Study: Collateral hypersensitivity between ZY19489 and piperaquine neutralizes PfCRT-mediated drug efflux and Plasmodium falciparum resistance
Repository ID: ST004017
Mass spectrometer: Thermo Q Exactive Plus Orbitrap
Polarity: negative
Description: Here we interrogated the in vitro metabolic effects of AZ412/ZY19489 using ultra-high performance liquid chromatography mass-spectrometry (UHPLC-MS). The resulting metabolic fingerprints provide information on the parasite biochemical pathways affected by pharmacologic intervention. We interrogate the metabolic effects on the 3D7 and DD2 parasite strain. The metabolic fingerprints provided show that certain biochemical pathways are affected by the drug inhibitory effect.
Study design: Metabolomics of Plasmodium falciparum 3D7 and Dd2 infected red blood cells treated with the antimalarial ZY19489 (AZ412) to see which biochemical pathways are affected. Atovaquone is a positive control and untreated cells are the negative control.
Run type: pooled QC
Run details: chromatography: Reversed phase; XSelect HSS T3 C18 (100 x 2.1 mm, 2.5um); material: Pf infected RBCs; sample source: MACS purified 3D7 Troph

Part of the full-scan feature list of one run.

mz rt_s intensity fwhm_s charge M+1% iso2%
325.204 1170 5.5e4 3 - - -
390.230 1170 5.4e4 13 - - -
279.172 1170 5.4e4 3 - - -
250.146 1170 2.4e5 6 - - -
363.231 1170 2.2e5 6 - - -
302.235 1170 1.6e5 6 - - -
320.209 1170 1.5e5 7 - - -
630.367 1170 9.4e4 3 - - -
369.313 1170 9.1e4 6 - - -
403.191 1170 8.6e4 4 - - -
499.377 1170 8.4e4 3 - - -
405.254 1170 7.0e4 7 - - -
419.227 1170 6.3e4 2 - - -
409.309 1170 6.0e4 5 - - -
443.314 1170 5.9e4 6 - - -
500.409 1170 5.7e4 4 - - -
439.356 1171 2.9e5 7 1 27 -
395.329 1171 2.5e5 5 1 26 -
333.202 1171 2.4e5 4 - - -
306.209 1171 1.8e5 8 - - -
317.225 1171 1.7e5 4 - - -
420.224 1171 1.4e5 4 - - -
483.382 1171 1.3e5 4 - - -
350.283 1171 1.2e5 8 - - -
382.225 1171 1.2e5 37 - - -
437.340 1171 1.2e5 8 - - -
492.407 1171 1.0e5 19 1 45 -
332.206 1171 9.8e4 3 - - -
317.201 1171 7.9e4 6 - - -
466.367 1171 6.4e4 6 - - -
388.234 1171 6.3e4 7 - - -
330.209 1171 5.7e4 5 - - -
271.212 1171 5.5e4 3 - - -
322.186 1171 4.9e5 4 - - -
480.346 1171 3.6e5 6 1 26 -
288.219 1171 3.3e5 5 - - -
321.190 1171 2.4e5 5 - - -
322.204 1171 1.7e5 27 - - -
301.206 1171 1.6e5 5 - - -
294.220 1171 1.4e5 5 - - -
309.172 1171 7.3e4 4 - - -
356.201 1171 7.0e4 3 - - -
298.164 1171 6.7e4 2 - - -
509.398 1171 6.4e4 6 - - -
328.178 1171 6.2e4 6 - - -
466.330 1171 5.5e4 39 - - -
482.398 1172 1.1e5 3 - - -
476.184 1172 8.3e4 5 - - -
336.196 1172 7.8e4 13 - - -
303.203 1172 6.3e4 3 - - -
537.393 1172 5.4e4 7 - - -
266.227 1172 5.3e4 2 - - -
281.224 1172 5.0e5 9 1 19 -
406.244 1172 1.0e5 9 - - -
740.513 1172 1.0e5 3 1 52 -
349.214 1172 7.4e4 16 - - -
304.194 1172 6.4e4 11 - - -
268.156 1173 1.1e5 9 - - -
637.456 1173 9.6e4 3 - - -
543.476 1173 9.0e4 3 - - -
526.497 1173 8.3e4 5 - - -
682.468 1173 8.0e4 3 - - -
610.555 1173 7.6e4 3 - - -
656.488 1173 6.8e4 3 - - -
298.240 1173 6.6e4 21 - - -
650.549 1173 6.4e4 6 - - -
398.275 1173 5.3e4 6 - - -
424.272 1173 5.2e4 3 - - -
501.278 1174 3.5e5 6 1 27 -
592.544 1174 2.8e5 4 1 40 -
500.282 1174 2.3e5 6 - - -
431.336 1174 2.2e5 6 - - -
647.539 1174 2.2e5 3 1 41 -
716.537 1174 1.8e5 5 1 33 -
576.404 1174 1.7e5 5 1 37 -
633.498 1174 1.6e5 3 - - -
545.285 1174 1.4e5 6 - - -
544.289 1174 1.3e5 6 - - -
663.472 1174 1.1e5 5 - - -
608.539 1174 1.0e5 5 - - -
681.520 1174 1.0e5 5 - - -
649.556 1174 1.0e5 3 - - -
555.476 1174 8.8e4 5 - - -
649.493 1174 7.5e4 3 - - -
405.235 1174 7.3e4 4 - - -
278.213 1174 7.0e4 19 - - -
627.535 1174 7.0e4 3 - - -
709.514 1174 6.9e4 3 - - -
543.292 1174 6.6e4 3 - - -
707.498 1174 6.0e4 4 - - -
594.532 1174 6.0e4 4 - - -
332.187 1174 5.7e4 3 - - -
432.332 1174 4.8e5 6 1 26 -
471.294 1174 4.4e5 6 - - -
650.477 1174 4.2e5 5 1 38 -
408.311 1174 3.3e5 6 1 24 -
467.187 1174 3.0e5 6 1 30 -
386.329 1174 2.7e5 5 - - -
723.567 1174 2.5e5 4 1 39 -
403.238 1174 2.4e5 6 - - -
336.219 1174 2.2e5 28 - - -
757.512 1174 2.1e5 3 1 35 -
668.488 1174 2.1e5 5 1 39 -
463.250 1174 2.1e5 5 - - -
666.472 1174 2.1e5 6 1 49 -
262.182 1174 2.0e5 11 - - -
721.551 1174 2.0e5 5 1 36 -
688.493 1174 1.9e5 4 1 41 -
634.482 1174 1.8e5 6 1 28 -
609.524 1174 1.7e5 6 1 33 -
469.403 1174 1.6e5 24 1 38 -
652.494 1174 1.5e5 6 1 49 -
716.558 1174 1.5e5 4 - - -
583.507 1174 1.5e5 4 - - -
624.462 1174 1.4e5 5 - - -
362.285 1174 1.4e5 6 - - -
694.576 1174 1.3e5 4 - - -
719.535 1174 1.2e5 5 - - -
625.518 1174 1.2e5 5 - - -
594.414 1174 1.1e5 7 - - -
675.604 1174 1.1e5 4 - - -
648.462 1174 1.0e5 7 - - -
611.539 1174 1.0e5 5 - - -
692.488 1174 9.9e4 4 - - -
485.434 1174 9.2e4 5 - - -
372.313 1174 9.1e4 5 - - -
553.460 1174 8.9e4 5 - - -
680.597 1174 8.8e4 5 - - -
607.507 1174 8.3e4 4 - - -
431.275 1174 7.3e4 3 - - -
664.456 1174 6.9e4 3 - - -
739.562 1174 6.7e4 3 - - -
486.306 1174 6.3e4 3 - - -
736.562 1174 6.0e4 2 - - -
357.278 1175 5.4e5 6 1 18 -
667.504 1175 5.0e5 5 1 34 -
449.265 1175 3.3e5 6 1 24 -
338.235 1175 3.0e5 11 1 22 -
543.226 1175 2.6e5 5 1 19 -
430.257 1175 2.3e5 5 - - -
344.224 1175 1.7e5 8 - - -
429.279 1175 1.6e5 5 - - -
690.509 1175 1.4e5 4 - - -
487.302 1175 1.2e5 6 - - -
665.524 1175 1.1e5 4 - - -
565.208 1175 1.1e5 5 - - -
596.430 1175 8.8e4 7 - - -
361.222 1175 7.8e4 5 - - -
507.256 1175 7.4e4 3 - - -
499.285 1175 6.9e4 4 - - -
733.515 1175 5.5e4 3 - - -
730.504 1175 4.7e5 5 1 43 -
295.240 1175 3.8e5 6 - - -
716.488 1175 3.7e5 4 1 40 -
441.408 1175 1.5e5 7 - - -
593.528 1175 1.4e5 7 - - -
665.488 1175 8.8e4 4 - - -
782.712 1175 8.6e4 7 - - -
411.252 1175 8.6e4 24 - - -
527.481 1175 6.2e4 2 - - -
691.503 1175 6.0e4 6 - - -
662.586 1176 4.9e5 4 1 46 -
331.262 1176 6.5e4 5 - - -
326.246 1176 6.4e4 7 - - -
495.262 1176 5.9e4 3 - - -
636.462 1176 5.0e5 4 1 40 -
703.541 1176 3.2e5 5 1 48 -
263.130 1176 2.8e5 7 1 17 -
461.183 1176 2.0e5 5 - - -
367.279 1176 1.5e5 6 - - -
398.211 1176 1.3e5 6 - - -
336.292 1176 1.1e5 6 - - -
658.444 1176 9.0e4 3 - - -
525.392 1176 8.6e4 5 - - -
260.188 1177 3.4e5 5 - - -
358.225 1177 2.8e5 76 - - -
595.508 1177 2.7e5 4 1 36 -
367.275 1177 2.5e5 6 - - -
568.435 1177 1.5e5 6 1 34 -
384.196 1177 1.4e5 5 - - -
535.413 1177 1.2e5 5 - - -
351.230 1177 1.1e5 60 - - -
431.314 1177 9.7e4 19 - - -
367.313 1177 9.0e4 3 - - -
631.435 1177 8.1e4 4 - - -
371.328 1177 7.8e4 6 - - -
582.451 1177 5.8e4 5 - - -
320.201 1177 5.7e4 2 - - -
263.214 1178 4.7e5 5 1 20 -
604.472 1178 4.2e5 4 1 33 -
567.403 1178 9.3e4 4 - - -
617.419 1178 9.1e4 3 - - -
638.478 1178 8.3e4 3 - - -
591.440 1178 8.3e4 4 - - -
410.340 1178 8.0e4 7 - - -
381.314 1178 6.9e4 24 - - -
610.446 1178 5.6e4 4 - - -
350.196 1178 2.6e5 5 - - -
636.534 1178 1.5e5 6 1 41 -
495.346 1178 1.4e5 5 - - -
364.182 1178 1.3e5 5 - - -
304.170 1178 1.0e5 5 - - -
257.177 1178 9.3e4 4 - - -
330.210 1178 8.1e4 3 - - -
553.424 1178 7.4e4 3 - - -
372.224 1178 7.2e4 4 - - -
407.270 1178 7.1e4 13 - - -
564.403 1178 7.1e4 3 - - -
549.393 1178 7.1e4 6 - - -
426.324 1178 7.0e4 8 - - -
308.261 1178 6.6e4 5 - - -
624.498 1178 6.3e4 2 - - -
716.336 1178 6.3e4 2 - - -
559.375 1178 6.2e4 3 - - -
622.482 1178 6.0e4 3 - - -
354.249 1178 6.0e4 11 - - -
359.293 1179 4.7e5 6 1 20 -
323.235 1179 3.1e5 6 1 20 -
348.219 1179 2.2e5 30 - - -
395.257 1179 2.0e5 21 - - -
301.251 1179 1.4e5 7 - - -
373.245 1179 1.4e5 6 - - -
484.414 1179 1.4e5 6 - - -
265.193 1179 1.4e5 8 - - -
551.408 1179 1.3e5 5 - - -
608.430 1179 1.3e5 5 - - -
592.435 1179 1.2e5 6 - - -
359.213 1179 1.1e5 5 - - -
356.265 1179 7.3e4 24 - - -
497.361 1179 6.4e4 3 - - -
328.241 1179 5.9e4 2 - - -
455.387 1179 5.8e4 11 - - -
552.440 1179 5.7e4 3 - - -
280.180 1179 3.3e5 5 - - -
294.209 1179 3.1e5 13 1 16 -
293.188 1179 3.0e5 6 - - -
372.215 1179 2.7e5 5 - - -
404.228 1179 1.9e5 13 - - -
355.298 1179 1.7e5 11 - - -
470.398 1179 1.5e5 7 - - -
441.171 1179 9.4e4 5 - - -
403.232 1179 8.9e4 13 - - -
623.101 1179 7.9e4 3 - - -
467.223 1179 6.7e4 4 - - -
562.424 1179 6.6e4 7 - - -
250.154 1179 6.4e4 3 - - -
465.146 1179 6.0e4 2 - - -
385.236 1179 5.9e4 11 - - -
618.451 1179 5.5e4 2 - - -
536.372 1180 2.9e5 5 1 32 -
385.180 1180 2.1e5 5 1 23 -
405.260 1180 1.6e5 14 - - -
279.161 1180 1.4e5 5 - - -
469.330 1180 8.9e4 6 - - -
398.267 1180 8.3e4 9 - - -
380.293 1180 7.8e4 24 - - -
609.461 1180 7.3e4 3 - - -
745.516 1180 6.9e4 2 - - -
258.172 1180 6.3e4 6 - - -
367.226 1180 5.9e4 8 - - -
397.236 1180 5.5e4 10 - - -
286.203 1180 3.5e5 11 1 17 -
391.275 1180 2.1e5 8 - - -
603.440 1180 1.9e5 4 - - -
332.246 1180 1.7e5 6 - - -
316.229 1180 1.7e5 6 - - -
644.467 1180 1.1e5 3 - - -
368.293 1180 9.5e4 6 - - -
524.445 1180 5.3e4 7 - - -
393.241 1180 5.3e4 16 - - -
409.273 1181 2.8e5 43 1 26 -
661.555 1181 8.2e4 5 - - -
290.214 1181 6.8e4 11 - - -
393.272 1181 6.5e4 4 - - -
406.280 1181 6.2e4 9 - - -
481.294 1181 5.7e4 3 - - -
387.252 1181 5.6e4 11 - - -
387.225 1181 5.6e4 4 - - -
332.224 1182 3.1e5 6 1 23 -
313.215 1182 3.0e5 16 - - -
370.217 1182 2.7e5 5 1 30 -
440.265 1182 2.7e5 6 - - -
385.228 1182 1.8e5 7 - - -
439.268 1182 1.2e5 5 - - -
352.262 1182 1.0e5 7 - - -
561.393 1182 9.2e4 5 - - -
258.208 1182 7.4e4 6 - - -
269.224 1182 6.7e4 3 - - -
386.218 1182 6.2e4 3 - - -
747.567 1182 5.9e4 2 - - -
364.262 1182 5.8e4 10 - - -
483.346 1182 5.7e4 5 - - -
371.256 1182 5.1e5 10 1 20 -
336.219 1182 2.1e5 25 1 22 -
396.241 1182 1.4e5 27 - - -
325.204 1182 1.2e5 13 - - -
357.229 1182 1.1e5 11 - - -
319.217 1182 8.6e4 7 - - -
415.356 1182 8.1e4 11 - - -
347.212 1182 6.4e4 3 - - -
439.347 1182 5.5e4 3 - - -
318.230 1183 2.9e5 9 - - -
322.240 1183 2.0e5 13 - - -
494.398 1183 1.5e5 5 - - -
392.210 1183 9.3e4 5 - - -
404.264 1183 9.1e4 22 - - -
293.225 1183 8.9e4 8 - - -
386.212 1183 8.7e4 7 - - -
416.303 1183 7.8e4 5 - - -
392.319 1183 7.6e4 15 - - -
280.229 1183 6.7e4 4 - - -
374.235 1183 5.3e4 3 - - -
285.127 1183 3.5e5 4 - - -
364.251 1183 2.1e5 12 - - -
296.224 1183 1.8e5 6 - - -
354.240 1183 1.3e5 6 - - -
393.350 1183 1.1e5 6 - - -
526.497 1183 1.1e5 6 - - -
434.274 1183 8.9e4 5 - - -
523.340 1183 7.5e4 4 - - -
379.225 1183 6.6e4 10 - - -
305.209 1184 3.6e5 5 - - -
435.271 1184 1.6e5 5 - - -
425.268 1184 1.3e5 32 - - -
294.220 1184 1.2e5 6 - - -
328.170 1184 1.0e5 5 - - -
406.262 1184 8.8e4 63 - - -
323.272 1184 8.1e4 5 - - -
331.181 1184 6.7e4 7 - - -
306.186 1184 6.6e4 8 - - -
271.204 1184 6.4e4 4 - - -
426.299 1184 5.8e4 14 - - -
286.240 1184 5.7e4 10 - - -
411.324 1184 5.3e4 8 - - -
464.303 1184 2.3e5 5 1 28 -
283.111 1184 9.2e4 3 - - -
345.277 1184 7.9e4 15 - - -
393.230 1184 7.5e4 3 - - -
444.310 1184 6.0e4 6 - - -
316.170 1185 1.5e5 6 - - -
438.288 1185 1.3e5 12 - - -
420.325 1185 1.0e5 6 - - -
331.225 1185 8.2e4 8 - - -
507.345 1185 6.9e4 5 - - -
418.262 1185 5.5e4 3 - - -
423.252 1185 5.3e4 6 - - -
251.154 1186 4.8e5 5 1 13 -
459.204 1186 4.6e5 5 1 25 -
384.241 1186 3.4e5 7 1 23 -
362.283 1186 2.3e5 6 - - -
271.212 1186 2.2e5 8 - - -
622.398 1186 1.6e5 5 1 39 -
477.249 1186 1.4e5 5 - - -
276.198 1186 1.0e5 6 - - -
640.352 1186 9.7e4 5 - - -
307.204 1186 9.1e4 11 - - -
441.251 1186 9.1e4 3 - - -
361.228 1186 8.9e4 9 - - -
501.251 1186 7.8e4 4 - - -
664.446 1186 6.8e4 3 - - -
421.242 1186 6.4e4 2 - - -
669.166 1186 6.0e4 3 - - -
391.256 1186 5.9e4 6 - - -
415.211 1186 5.8e4 3 - - -
318.172 1186 5.7e4 8 - - -
571.210 1186 5.6e4 3 - - -
455.267 1186 5.4e4 3 - - -
330.185 1186 4.6e5 5 1 18 31
449.175 1186 2.1e5 5 1 28 30
426.344 1186 1.1e5 9 - - -
389.246 1186 9.5e4 13 - - -
376.234 1186 8.8e4 6 - - -
887.426 1186 7.1e4 2 - - -
314.218 1186 6.2e4 8 - - -
341.210 1186 5.7e4 13 - - -
722.561 1187 5.4e5 4 1 44 12
318.186 1187 2.9e5 6 1 20 36
521.361 1187 9.6e4 6 - - -
571.330 1187 9.2e4 3 - - -
452.340 1187 6.9e4 3 - - -
607.508 1187 1.6e5 5 1 43 -
255.198 1187 1.1e5 9 - - -
373.228 1187 9.1e4 10 - - -
542.481 1187 7.9e4 3 - - -
805.598 1187 7.4e4 2 - - -
429.335 1187 7.4e4 16 - - -
347.218 1187 6.7e4 2 - - -
362.246 1187 6.4e4 7 - - -
457.366 1187 5.6e4 13 - - -
277.145 1188 4.1e5 5 1 20 -
609.524 1188 3.8e5 5 1 40 -
408.311 1188 3.8e5 6 1 24 -
290.177 1188 3.2e5 6 1 20 -
386.256 1188 2.2e5 18 - - -
291.161 1188 2.2e5 5 - - -
383.265 1188 2.0e5 6 - - -
350.283 1188 1.1e5 6 - - -
595.508 1188 1.0e5 4 - - -
430.339 1188 9.5e4 5 - - -
285.227 1188 9.0e4 5 - - -
